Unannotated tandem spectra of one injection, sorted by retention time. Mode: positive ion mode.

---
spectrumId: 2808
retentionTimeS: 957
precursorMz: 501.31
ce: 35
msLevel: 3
m_z: [220.8685, 228.9758, 246.2617, 273.2218, 324.5826, 326.9150, 342.1900, 352.1939, 353.7758, 354.5133, 370.1532, 384.5302, 388.3566, 392.4548, 398.2629, 400.5004, 401.2768, 409.9119, 412.2782, 438.2882, 455.1025, 456.2597, 465.4720, 466.2517, 483.3029, 484.2215, 492.0946]
abundance: [1, 2, 1, 1, 2, 5, 4, 2, 1, 1, 16, 2, 3, 3, 2, 2, 2, 21, 2, 6, 6, 34, 8, 3, 100, 99, 2]

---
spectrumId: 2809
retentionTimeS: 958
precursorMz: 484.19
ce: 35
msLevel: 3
m_z: [298.0983, 307.0981, 325.1726, 353.1118, 370.1810, 371.2286, 381.1311, 409.2397, 437.7885, 438.3939, 448.3937, 454.9248, 456.1586, 466.3967]
abundance: [2, 1, 1, 4, 2, 33, 1, 1, 3, 10, 2, 3, 100, 23]

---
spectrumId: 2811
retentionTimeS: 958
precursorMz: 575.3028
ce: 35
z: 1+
m_z: [216.9280, 226.8535, 234.0389, 258.0810, 312.2038, 313.1126, 313.9841, 329.9868, 331.2100, 341.8021, 342.4201, 349.1279, 372.4453, 397.1754, 398.3987, 415.2856, 425.2687, 443.2438, 444.9973, 462.3287, 472.4390, 513.3387, 539.0281, 539.6462, 540.3359, 557.3157, 558.3377, 565.6184]
abundance: [9, 4, 6, 2, 3, 7, 3, 3, 24, 4, 7, 28, 2, 1, 3, 5, 8, 96, 1, 2, 1, 2, 3, 1, 3, 100, 18, 2]

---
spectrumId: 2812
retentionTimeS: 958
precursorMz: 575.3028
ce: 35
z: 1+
m_z: [199.2415, 217.0796, 226.9844, 234.1351, 312.3290, 313.1557, 314.2256, 330.0645, 331.2007, 332.2630, 342.1371, 349.1617, 350.1790, 398.1663, 399.3000, 415.2581, 425.2731, 426.2563, 443.2473, 444.2474, 445.2795, 462.3887, 539.4256, 540.3668, 541.3033, 557.3412, 558.3013, 559.3743]
abundance: [2, 7, 4, 8, 2, 4, 2, 4, 28, 5, 9, 40, 5, 3, 2, 3, 10, 3, 92, 20, 2, 4, 5, 5, 2, 100, 53, 5]

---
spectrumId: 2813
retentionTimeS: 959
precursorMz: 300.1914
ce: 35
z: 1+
m_z: [183.0979, 187.1174, 210.9889, 282.1653, 290.8140]
abundance: [12, 100, 71, 4, 1]

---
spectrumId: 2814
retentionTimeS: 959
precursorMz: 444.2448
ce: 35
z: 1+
m_z: [197.0892, 203.1274, 214.1160, 218.0724, 224.0717, 225.0688, 242.1189, 244.3000, 245.1752, 246.0461, 298.0792, 322.2881, 325.3317, 339.2626, 409.2609, 426.2592, 427.3001, 435.3761]
abundance: [6, 63, 10, 3, 3, 2, 35, 1, 5, 4, 1, 1, 2, 1, 4, 100, 62, 6]

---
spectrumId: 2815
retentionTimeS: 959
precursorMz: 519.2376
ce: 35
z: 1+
m_z: [201.0815, 246.1602, 306.2823, 327.1411, 333.3589, 342.1938, 352.1674, 354.2079, 370.1848, 371.1788, 372.2224, 388.2706, 409.8878, 410.9758, 414.2156, 418.8469, 438.0854, 455.1782, 456.2099, 466.2493, 473.3035, 474.2491, 483.2748, 484.2866, 500.7145, 501.3460, 502.2451, 510.0143]
abundance: [3, 4, 2, 3, 4, 3, 4, 2, 27, 15, 4, 18, 18, 3, 2, 2, 5, 11, 48, 7, 4, 4, 67, 70, 32, 100, 43, 6]

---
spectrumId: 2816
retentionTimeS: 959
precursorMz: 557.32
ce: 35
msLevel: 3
m_z: [199.0973, 215.9755, 226.0438, 227.2297, 243.8179, 285.1707, 313.2581, 314.2778, 331.2203, 425.2731, 426.3311, 427.1759, 443.2269, 444.3116, 454.2722, 512.4641, 522.2461, 539.4197, 540.3878]
abundance: [2, 1, 2, 2, 3, 5, 3, 4, 100, 1, 2, 2, 3, 6, 2, 1, 4, 11, 18]

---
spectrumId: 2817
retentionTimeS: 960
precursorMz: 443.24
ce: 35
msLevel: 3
m_z: [129.9275, 171.0534, 185.0535, 187.1278, 199.1285, 215.0727, 217.0224, 226.7859, 227.3934, 330.1822, 340.3519, 342.2831, 353.4762, 382.3812, 398.4025, 399.3792, 415.3004, 425.1928]
abundance: [5, 2, 1, 3, 9, 3, 100, 11, 14, 35, 5, 42, 1, 5, 5, 2, 6, 13]

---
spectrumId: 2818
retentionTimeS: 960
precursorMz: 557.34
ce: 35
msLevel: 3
m_z: [199.2522, 224.2617, 226.3607, 227.2324, 244.0285, 285.2417, 287.1742, 313.1366, 314.1674, 331.2131, 425.2047, 426.2769, 427.2383, 442.9245, 443.7413, 444.4208, 454.2792, 521.3367, 522.2520, 527.2901, 539.2863, 540.4101]
abundance: [2, 2, 3, 3, 3, 5, 1, 5, 5, 100, 2, 2, 1, 2, 5, 10, 2, 2, 4, 1, 10, 19]

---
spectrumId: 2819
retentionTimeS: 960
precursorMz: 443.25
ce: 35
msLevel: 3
m_z: [129.8944, 199.1429, 215.0512, 217.1119, 227.0957, 239.4004, 267.2051, 283.1854, 284.1282, 312.1495, 314.1585, 324.2583, 330.1545, 342.2313, 382.6714, 415.1692, 425.3207]
abundance: [3, 10, 1, 100, 18, 1, 2, 2, 1, 9, 1, 1, 23, 24, 1, 9, 20]

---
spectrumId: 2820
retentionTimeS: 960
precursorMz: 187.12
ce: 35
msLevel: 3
m_z: [69.9376, 141.0099, 159.1008, 169.0104]
abundance: [100, 9, 2, 13]

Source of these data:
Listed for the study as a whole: food metagenome, blank sample
Mass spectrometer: LTQ-FT (Thermo Fisher Scientific)
Sample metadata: organism: food metagenome; food: Natto
Study: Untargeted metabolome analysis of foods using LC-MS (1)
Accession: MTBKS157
